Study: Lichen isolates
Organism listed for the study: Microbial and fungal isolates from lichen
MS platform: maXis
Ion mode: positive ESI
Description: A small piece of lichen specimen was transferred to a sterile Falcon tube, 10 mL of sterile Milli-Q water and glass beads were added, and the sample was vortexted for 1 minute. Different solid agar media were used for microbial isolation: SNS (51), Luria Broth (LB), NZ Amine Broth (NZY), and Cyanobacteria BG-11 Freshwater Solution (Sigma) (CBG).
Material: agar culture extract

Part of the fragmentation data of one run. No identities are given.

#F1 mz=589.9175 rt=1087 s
- 133.0960|51.00%
- 135.0009|40.81%
- 147.1150|45.92%
- 173.0814|100.00%
- 183.9505|54.08%
- 233.1982|47.94%
- 247.7649|40.81%
- 250.1853|40.81%
- 309.6915|40.81%
- 310.1643|47.94%
- 320.9787|63.24%
- 349.2713|50.00%
- 406.9849|45.92%
- 441.3264|52.03%
- 455.8040|39.78%
- 461.8041|63.24%
- 482.3398|39.78%
- 485.3607|56.11%
- 524.1316|44.89%
- 529.0303|42.84%
- 541.4391|43.86%
- 546.1760|43.86%
- 572.5190|47.94%
- 584.9340|47.94%
- 585.7180|39.78%
- 587.4098|41.84%
- 587.4918|51.00%
- 587.5588|85.67%

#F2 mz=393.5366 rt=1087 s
- 148.1133|62.81%
- 185.8117|48.72%
- 215.9661|76.89%
- 277.2972|51.28%
- 297.1505|61.53%
- 302.0058|52.56%
- 331.2284|48.72%
- 333.1793|53.84%
- 337.7414|60.25%
- 375.0546|55.12%
- 376.3272|60.25%
- 377.2888|57.68%
- 391.2490|100.00%
- 392.0061|44.88%

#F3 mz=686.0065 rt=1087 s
- 99.0221|5.52%
- 123.1156|5.52%
- 135.1145|5.65%
- 137.1336|5.78%
- 164.0056|8.73%
- 165.1608|5.78%
- 207.2163|6.93%
- 216.1409|6.42%
- 235.0884|5.78%
- 252.2381|5.78%
- 264.2618|5.52%
- 265.9592|5.78%
- 280.2592|10.27%
- 289.0747|7.19%
- 294.2881|6.93%
- 299.2596|5.65%
- 325.2742|5.78%
- 368.9573|5.65%
- 466.2827|6.68%
- 479.3410|6.81%
- 490.3072|6.16%
- 547.4822|9.24%
- 549.4896|100.00%
- 549.5718|8.86%
- 550.4954|13.10%
- 598.4391|10.27%
- 619.5266|6.03%
- 684.4496|6.81%

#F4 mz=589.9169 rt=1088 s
- 129.9905|33.58%
- 173.0811|39.18%
- 185.0991|33.58%
- 197.9442|33.58%
- 217.1092|100.00%
- 249.1102|34.40%
- 296.1122|37.60%
- 298.1699|35.19%
- 302.1475|37.60%
- 319.9209|32.79%
- 338.2644|35.99%
- 369.1828|39.98%
- 376.3175|31.20%
- 389.8466|32.79%
- 400.3297|41.59%
- 405.2729|39.18%
- 405.7016|40.80%
- 437.9350|31.20%
- 445.1925|44.00%
- 483.3365|33.58%
- 493.3693|32.79%
- 532.6469|39.18%
- 538.0464|34.40%
- 569.2818|32.79%
- 586.8748|38.39%
- 587.2797|31.99%
- 587.3992|42.38%
- 587.5484|38.39%

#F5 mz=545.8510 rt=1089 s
- 139.0742|71.67%
- 262.0768|75.49%
- 263.0651|50.96%
- 299.2565|88.67%
- 305.9087|90.58%
- 309.9787|73.58%
- 321.0714|86.82%
- 325.1016|67.92%
- 330.2370|100.00%
- 356.1800|84.91%
- 371.1503|69.83%
- 399.2065|88.67%
- 412.3527|71.67%
- 441.3138|66.04%
- 454.3398|67.92%
- 501.1909|75.49%
- 529.3749|56.62%
- 541.0734|84.91%
- 543.3428|60.38%
- 543.3786|45.29%
- 544.3177|69.83%

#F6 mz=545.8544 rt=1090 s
- 64.9517|59.01%
- 146.0911|81.99%
- 173.0751|81.99%
- 196.9600|63.92%
- 217.1216|88.54%
- 255.2009|60.65%
- 265.1355|60.65%
- 265.9622|59.01%
- 283.2823|65.56%
- 314.1289|78.71%
- 320.1199|60.65%
- 381.2987|86.90%
- 394.9696|63.92%
- 399.2174|65.56%
- 433.9178|100.00%
- 465.2260|70.47%
- 501.3909|68.83%
- 503.8485|57.37%
- 506.8719|59.01%
- 527.1690|80.35%
- 536.4965|73.75%
- 539.9073|59.01%
- 543.3377|63.92%
- 543.5145|80.35%
- 544.3291|67.20%

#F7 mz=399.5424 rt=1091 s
- 144.0973|35.89%
- 156.1366|30.54%
- 181.0852|29.03%
- 197.9217|29.03%
- 204.1471|29.78%
- 219.9480|30.54%
- 222.0835|32.85%
- 243.0774|35.13%
- 251.9157|29.03%
- 279.9936|34.35%
- 281.2468|35.89%
- 282.2720|31.31%
- 284.8147|41.99%
- 322.6702|28.25%
- 327.7216|30.54%
- 330.7648|27.49%
- 344.2400|28.25%
- 355.9019|49.63%
- 364.3323|28.25%
- 366.1536|42.77%
- 379.2774|35.89%
- 383.2943|29.78%
- 392.9163|38.95%
- 394.2504|31.31%
- 394.4044|32.85%
- 397.2693|58.78%
- 397.3210|100.00%
- 397.3638|31.31%

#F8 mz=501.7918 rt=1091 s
- 129.9881|62.70%
- 139.9765|64.43%
- 143.1198|67.82%
- 172.9332|69.48%
- 180.0907|81.38%
- 186.0910|62.70%
- 188.0447|100.00%
- 201.1282|76.26%
- 213.1560|76.26%
- 214.0836|62.70%
- 217.1539|71.21%
- 219.1256|71.21%
- 254.2547|64.43%
- 255.9038|96.61%
- 273.3422|81.38%
- 337.1308|72.87%
- 345.2226|94.94%
- 353.7246|71.21%
- 398.8977|66.09%
- 399.1957|71.21%
- 403.3205|66.09%
- 453.9282|93.22%
- 455.7272|79.65%
- 456.3900|89.83%
- 465.3549|76.26%
- 477.0322|86.44%
- 483.2881|88.16%
- 499.3125|66.09%

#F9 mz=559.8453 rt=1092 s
- 203.1563|67.91%
- 314.1396|73.56%
- 337.1966|69.82%
- 352.3266|84.91%
- 367.2165|67.91%
- 383.2515|75.46%
- 399.2049|79.26%
- 401.2614|71.72%
- 408.3183|66.01%
- 424.3687|73.56%
- 443.4602|66.01%
- 455.3323|71.72%
- 497.3091|67.91%
- 499.0327|100.00%
- 510.1740|81.11%
- 513.3770|54.72%
- 514.0504|73.56%
- 518.5574|79.26%
- 524.3635|90.55%
- 526.3517|84.91%
- 556.3868|66.01%
- 557.0789|69.82%
- 557.2975|67.91%
- 557.3695|50.95%
- 557.4261|45.28%

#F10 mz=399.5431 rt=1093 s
- 93.0700|48.74%
- 156.1375|54.99%
- 164.1010|52.49%
- 169.9062|88.72%
- 184.8882|53.76%
- 188.9923|76.21%
- 190.1647|53.76%
- 211.1157|67.50%
- 244.1761|53.76%
- 258.1648|52.49%
- 264.2903|69.99%
- 269.0335|52.49%
- 270.8313|52.49%
- 272.3231|51.23%
- 295.2426|63.74%
- 299.2696|58.75%
- 301.1460|58.75%
- 302.9393|57.48%
- 313.0821|52.49%
- 340.8078|56.25%
- 342.2528|50.00%
- 349.2296|62.51%
- 358.3866|51.23%
- 363.2806|71.22%
- 369.1934|50.00%
- 381.2817|51.23%
- 397.2684|52.49%
- 397.3126|100.00%

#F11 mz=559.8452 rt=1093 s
- 211.0607|53.65%
- 213.1150|50.73%
- 236.9894|50.73%
- 239.0305|56.53%
- 274.2471|65.25%
- 282.1011|65.25%
- 304.9684|57.99%
- 314.2590|78.26%
- 320.0661|59.45%
- 439.1505|62.33%
- 457.3248|100.00%
- 459.9413|65.25%
- 477.3096|81.19%
- 477.3443|56.53%
- 494.8718|56.53%
- 497.3267|68.13%
- 528.3611|69.59%
- 540.4522|52.19%
- 553.3210|63.79%
- 554.8759|50.73%
- 557.4230|46.39%
- 557.8369|65.25%

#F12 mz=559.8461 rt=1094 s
- 98.1133|82.12%
- 117.0958|69.60%
- 150.1123|87.48%
- 167.1066|83.91%
- 173.0762|71.39%
- 219.8944|74.97%
- 226.9450|87.48%
- 287.2603|83.91%
- 296.9370|64.27%
- 307.2272|78.54%
- 322.3336|78.54%
- 329.1992|73.18%
- 337.1776|64.27%
- 352.1615|64.27%
- 357.1445|87.48%
- 379.9821|69.60%
- 397.0156|78.54%
- 440.2766|67.82%
- 454.2197|67.82%
- 456.1723|100.00%
- 473.8557|74.97%
- 513.3764|83.91%
- 537.3575|76.76%
- 541.4514|69.60%
- 549.7044|64.27%
- 556.8502|74.97%
- 557.4355|89.27%
- 557.8481|69.60%

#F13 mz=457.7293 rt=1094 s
- 98.0660|22.88%
- 135.1161|33.33%
- 167.0835|26.80%
- 172.9355|36.60%
- 188.0470|24.19%
- 217.1007|34.65%
- 237.7524|30.72%
- 289.2498|27.46%
- 331.6620|25.49%
- 332.3327|22.88%
- 353.0880|26.14%
- 402.2695|27.46%
- 403.2037|25.49%
- 405.1035|25.49%
- 409.3058|26.80%
- 418.2261|30.72%
- 427.7763|30.72%
- 431.2439|28.75%
- 438.4120|18.96%
- 451.3748|35.96%
- 452.7271|19.61%
- 454.3512|24.19%
- 455.2662|35.96%
- 455.3129|100.00%
- 455.4417|22.88%
- 455.7304|26.80%

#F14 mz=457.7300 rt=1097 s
- 95.8756|27.27%
- 142.0409|21.20%
- 168.9788|23.02%
- 173.0792|24.84%
- 197.0544|27.27%
- 202.9119|30.89%
- 217.1122|22.42%
- 241.2066|30.29%
- 241.8374|22.42%
- 259.1595|30.29%
- 263.0881|26.66%
- 290.3536|24.23%
- 315.2504|41.18%
- 323.1420|24.23%
- 332.9347|26.66%
- 349.1807|21.20%
- 351.9783|28.46%
- 391.3274|33.93%
- 399.2780|23.62%
- 415.2934|26.66%
- 431.4625|21.81%
- 434.9532|23.62%
- 439.3125|26.66%
- 440.4391|24.84%
- 451.8015|26.66%
- 453.2447|22.42%
- 455.3168|100.00%
- 455.4515|30.29%

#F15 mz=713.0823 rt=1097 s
- 120.9667|43.72%
- 135.1160|28.76%
- 164.0077|93.42%
- 225.2209|26.35%
- 246.1570|27.55%
- 249.1344|28.76%
- 292.8950|26.35%
- 299.2588|28.76%
- 377.8054|26.95%
- 387.3547|27.55%
- 402.1973|27.55%
- 486.8094|32.94%
- 525.3237|30.56%
- 549.4913|37.14%
- 550.4949|32.34%
- 551.4732|26.95%
- 551.5059|31.74%
- 572.4791|40.12%
- 573.4715|26.35%
- 575.5028|100.00%
- 576.4953|28.76%
- 625.4709|32.94%
- 651.6218|29.36%
- 682.8446|27.55%
- 695.4995|30.56%
- 709.4642|39.54%
- 710.2892|29.36%
- 711.4731|30.56%

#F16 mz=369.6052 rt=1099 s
- 133.9550|46.13%
- 148.8980|61.52%
- 151.0225|69.22%
- 249.9102|69.22%
- 250.9617|58.96%
- 253.3121|47.43%
- 264.9205|57.65%
- 266.9957|52.57%
- 268.0100|64.09%
- 268.2631|50.00%
- 268.9706|50.00%
- 268.9935|44.87%
- 284.8166|50.00%
- 288.0524|67.92%
- 288.1672|52.57%
- 292.0336|75.61%
- 299.0625|53.83%
- 301.1576|46.13%
- 305.0264|62.79%
- 305.1724|56.39%
- 325.3365|57.65%
- 327.2735|48.70%
- 332.3281|55.13%
- 344.0390|48.70%
- 353.3338|50.00%
- 355.0718|87.13%
- 367.2390|57.65%
- 367.2760|100.00%

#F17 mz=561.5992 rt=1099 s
- 173.0775|3.36%
- 214.9567|3.53%
- 252.2398|3.36%
- 273.1140|5.04%
- 300.0262|3.36%
- 329.1478|3.36%
- 338.3101|3.71%
- 354.1495|3.89%
- 366.9402|3.80%
- 378.2456|3.71%
- 430.8214|3.80%
- 440.2086|3.45%
- 453.3920|4.33%
- 458.1618|3.53%
- 471.3760|3.53%
- 473.2828|4.24%
- 501.3929|3.62%
- 510.2478|3.89%
- 512.3397|3.45%
- 518.3646|3.36%
- 535.0203|3.53%
- 539.3224|3.71%
- 541.3526|3.98%
- 542.3696|3.53%
- 558.3674|3.45%
- 559.1329|100.00%
- 559.3821|57.67%
- 559.5186|4.50%

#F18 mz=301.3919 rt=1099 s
- 148.9174|51.27%
- 182.0816|46.24%
- 215.0909|58.74%
- 283.1703|50.00%
- 299.1515|50.00%
- 299.2549|100.00%

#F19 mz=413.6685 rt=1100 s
- 97.0302|50.44%
- 103.0590|38.53%
- 159.1182|36.68%
- 211.1641|39.43%
- 225.0989|39.43%
- 249.0806|38.53%
- 315.1685|40.34%
- 333.8895|33.93%
- 344.9659|47.71%
- 349.1724|57.77%
- 365.2311|45.86%
- 371.1670|100.00%
- 411.3048|87.15%
- 411.3450|42.19%

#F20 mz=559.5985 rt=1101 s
- 167.0367|64.82%
- 173.0842|70.36%
- 229.0021|96.29%
- 247.1345|75.93%
- 251.1541|92.57%
- 257.1357|96.29%
- 301.2715|85.21%
- 303.1426|66.68%
- 324.7089|94.43%
- 328.0046|75.93%
- 355.0637|74.07%
- 377.8124|77.79%
- 390.1115|79.64%
- 395.0587|66.68%
- 398.7646|79.64%
- 406.2285|77.79%
- 427.2939|81.50%
- 441.3239|75.93%
- 463.1450|100.00%
- 475.1155|74.07%
- 480.3511|68.50%
- 495.8886|88.86%
- 514.1787|70.36%
- 528.9037|72.21%
- 541.2972|64.82%
- 555.8821|66.68%
- 557.1164|79.64%
- 557.3090|64.82%

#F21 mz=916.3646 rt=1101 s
- 111.0612|45.88%
- 125.0941|35.79%
- 252.1924|41.28%
- 261.1422|39.46%
- 275.0078|35.79%
- 305.1585|48.63%
- 314.0922|35.79%
- 338.9435|44.03%
- 364.8244|44.96%
- 455.5551|45.88%
- 483.2862|38.54%
- 484.2791|39.46%
- 491.8608|37.61%
- 515.4066|42.21%
- 556.0228|33.94%
- 567.2299|39.46%
- 594.2784|42.21%
- 734.4670|36.72%
- 759.5334|34.87%
- 760.5207|38.54%
- 777.5409|38.54%
- 783.0817|34.87%
- 846.0636|33.94%
- 880.8282|32.12%
- 894.9074|34.87%
- 912.5881|57.82%
- 913.5854|100.00%
- 914.5963|55.97%

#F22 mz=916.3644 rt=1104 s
- 124.1193|44.19%
- 219.0599|43.15%
- 255.1871|43.15%
- 327.0867|57.88%
- 334.8720|44.19%
- 343.2206|44.19%
- 397.3003|43.15%
- 428.2241|43.15%
- 468.3964|43.15%
- 482.3811|49.46%
- 488.8170|46.31%
- 493.3138|43.15%
- 499.0706|54.73%
- 512.3131|45.27%
- 533.4343|53.65%
- 677.9812|67.34%
- 690.4996|51.58%
- 715.5421|47.34%
- 742.5775|44.19%
- 771.2134|51.58%
- 826.0056|48.42%
- 835.8408|44.19%
- 875.0165|49.46%
- 899.6517|45.27%
- 904.5995|49.46%
- 912.7196|46.31%
- 913.5889|63.15%
- 914.5943|100.00%

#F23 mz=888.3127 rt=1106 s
- 137.0467|7.07%
- 141.9955|7.56%
- 167.9817|6.59%
- 236.1715|7.39%
- 299.2568|15.43%
- 357.1967|6.59%
- 386.1958|9.16%
- 436.1483|6.75%
- 436.2604|7.71%
- 441.0648|7.56%
- 475.3671|8.20%
- 481.3763|8.52%
- 496.8194|7.56%
- 505.2002|7.88%
- 535.1815|7.07%
- 585.5420|10.77%
- 615.5531|7.07%
- 645.3467|100.00%
- 646.3466|38.41%
- 647.3593|8.36%
- 649.4337|7.39%
- 649.7734|6.91%
- 650.2603|6.91%
- 660.3749|6.91%
- 850.2817|8.04%
- 867.6808|6.75%
- 867.8333|7.07%
- 875.1512|8.52%

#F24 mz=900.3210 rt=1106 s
- 168.0333|23.42%
- 171.1371|20.27%
- 217.0913|18.91%
- 226.9564|20.72%
- 276.2034|21.16%
- 282.3107|22.06%
- 316.1830|19.37%
- 351.1756|18.91%
- 451.2553|23.87%
- 454.4008|21.16%
- 492.2492|21.62%
- 513.3535|21.62%
- 515.2870|20.72%
- 517.2861|36.49%
- 518.6818|18.91%
- 519.2438|18.91%
- 519.4523|22.98%
- 523.9647|19.37%
- 576.4547|19.81%
- 600.3514|18.47%
- 645.3480|100.00%
- 646.3501|24.31%
- 657.3461|44.58%
- 658.3466|26.13%
- 733.5131|22.06%
- 788.9550|18.47%
- 887.4656|30.63%
- 898.7473|23.87%

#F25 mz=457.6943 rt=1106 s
- 101.1072|55.82%
- 107.0886|49.50%
- 127.9698|61.06%
- 150.1387|37.91%
- 151.1130|42.12%
- 153.0241|48.45%
- 173.0894|42.12%
- 209.0100|55.82%
- 217.0415|40.02%
- 222.1061|56.87%
- 233.0966|38.96%
- 253.0367|45.26%
- 259.8097|41.07%
- 279.1540|44.22%
- 307.1566|37.91%
- 312.7714|40.02%
- 315.1618|48.45%
- 323.2371|44.22%
- 338.2772|44.22%
- 371.2330|37.91%
- 391.2249|37.91%
- 403.2466|40.02%
- 417.2160|32.65%
- 454.8633|44.22%
- 455.2842|74.77%
- 455.3174|100.00%
- 455.4536|28.44%
- 457.6978|44.22%

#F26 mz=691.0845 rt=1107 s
- 137.1312|3.39%
- 149.1288|3.80%
- 155.0092|3.53%
- 157.0994|4.21%
- 163.1500|4.21%
- 166.1277|4.89%
- 221.0814|3.59%
- 225.2154|3.39%
- 233.2303|4.28%
- 248.8326|3.87%
- 280.2627|3.39%
- 294.2815|7.87%
- 299.2559|6.71%
- 304.9743|5.02%
- 307.1624|5.16%
- 307.1880|4.48%
- 308.2629|3.53%
- 311.2532|4.14%
- 325.2726|7.40%
- 420.0049|4.34%
- 457.2935|3.39%
- 549.3522|3.80%
- 549.4893|100.00%
- 550.4925|36.84%
- 551.4947|13.50%
- 686.9253|3.46%
- 688.5062|5.63%
- 689.4628|3.93%

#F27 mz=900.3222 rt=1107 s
- 103.0388|18.76%
- 158.9726|23.22%
- 217.1089|17.86%
- 233.1787|21.44%
- 297.9244|17.86%
- 299.2513|17.86%
- 311.2532|23.22%
- 347.0939|19.64%
- 360.7583|22.32%
- 420.3230|19.64%
- 439.2908|19.20%
- 513.3670|20.10%
- 515.2983|18.30%
- 517.3006|41.97%
- 599.5035|19.20%
- 645.3477|100.00%
- 645.4698|20.98%
- 646.3565|19.64%
- 657.3375|75.05%
- 734.4741|35.73%
- 737.5166|18.76%
- 855.8127|18.30%
- 870.3552|22.32%
- 881.8972|20.54%
- 891.9816|18.30%
- 895.7766|21.44%
- 896.7950|21.88%
- 897.5980|39.29%

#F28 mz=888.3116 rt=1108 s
- 123.1260|7.87%
- 145.0511|8.20%
- 185.9896|7.87%
- 195.2234|7.54%
- 299.2591|10.16%
- 300.2640|13.11%
- 319.1651|8.52%
- 342.2737|7.37%
- 347.1012|7.54%
- 365.0992|8.20%
- 371.2171|7.87%
- 405.1384|8.20%
- 455.2777|11.14%
- 457.3317|7.54%
- 462.4044|7.21%
- 570.3660|7.21%
- 621.9418|7.87%
- 645.3471|100.00%
- 645.4275|10.65%
- 646.3519|22.62%
- 647.3534|31.96%
- 647.4476|8.36%
- 724.4725|7.70%
- 764.3934|7.21%
- 765.4829|8.85%
- 883.3865|7.70%
- 884.5720|9.51%
- 886.4581|7.37%

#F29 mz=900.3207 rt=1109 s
- 127.0375|30.33%
- 207.0959|25.83%
- 215.1405|23.59%
- 217.1088|21.34%
- 250.0548|27.53%
- 277.9287|21.91%
- 333.0321|21.34%
- 341.2659|23.59%
- 365.1360|27.53%
- 405.1384|26.96%
- 441.2994|38.75%
- 500.5334|23.59%
- 512.2271|21.91%
- 589.4913|26.40%
- 645.3448|100.00%
- 646.3537|78.65%
- 647.3463|24.16%
- 657.3461|61.22%
- 658.3531|71.35%
- 660.4156|21.91%
- 674.3179|25.28%
- 735.4676|22.47%
- 737.5164|21.91%
- 835.1155|24.16%
- 838.0905|23.04%
- 841.6133|23.04%
- 851.8892|24.72%
- 897.5583|30.33%

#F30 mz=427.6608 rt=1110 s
- 107.0906|55.09%
- 139.0874|63.78%
- 150.9491|59.45%
- 162.0907|100.00%
- 173.0396|69.57%
- 179.1831|52.19%
- 220.2627|56.52%
- 230.2380|78.29%
- 233.8992|55.09%
- 272.2597|66.65%
- 301.1161|50.73%
- 311.3374|62.32%
- 356.7826|82.62%
- 363.2376|66.65%
- 372.3449|63.78%
- 385.3478|52.19%
- 387.2247|55.09%
- 396.2735|68.11%
- 401.3590|55.09%
- 409.4063|53.63%
- 410.1313|62.32%
- 412.0433|68.11%
